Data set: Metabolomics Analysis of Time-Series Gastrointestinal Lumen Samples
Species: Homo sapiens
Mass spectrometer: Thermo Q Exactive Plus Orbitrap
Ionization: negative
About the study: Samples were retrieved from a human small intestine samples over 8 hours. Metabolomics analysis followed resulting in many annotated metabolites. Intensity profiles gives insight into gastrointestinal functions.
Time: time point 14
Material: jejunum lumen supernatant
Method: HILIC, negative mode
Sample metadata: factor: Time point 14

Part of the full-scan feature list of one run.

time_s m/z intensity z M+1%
252 309.0817 2.7e5 - -
252 129.0177 1.3e5 - -
252 246.0972 1.2e5 1 11
252 303.0169 9.9e4 - -
252 112.9840 4.8e5 - -
253 65.0129 2.2e5 - -
253 116.9192 1.2e5 - -
254 152.0337 2.0e5 1 10
254 201.0755 1.2e5 1 15
254 255.1129 8.5e4 1 18
255 116.9269 3.0e5 - -
255 240.0326 8.5e4 - -
255 281.0867 8.4e4 - -
258 89.0228 5.0e5 - -
258 227.0316 1.0e5 - -
258 185.0441 1.7e5 1 11
259 65.0129 2.5e5 - -
259 215.0548 1.3e5 - -
259 61.9868 4.7e5 - -
259 101.9321 2.2e5 - -
260 185.0208 2.2e5 - -
260 159.0284 1.3e5 - -
260 85.0279 7.9e4 - -
260 144.9219 5.1e5 - -
260 149.0440 2.3e5 - -
260 113.0228 1.9e5 - -
260 187.0179 7.4e4 - -
261 112.9840 4.3e5 - -
261 116.9269 2.9e5 - -
261 71.0123 1.3e5 - -
261 211.0712 1.6e5 - -
261 177.0392 1.6e5 - -
261 131.0334 1.5e5 - -
261 132.8662 2.8e5 - -
261 143.0332 7.7e4 - -
261 213.0159 1.1e5 - -
262 101.9321 2.0e5 - -
262 301.0819 7.8e4 1 18
262 195.8095 7.6e4 - -
262 128.0337 1.1e5 - -
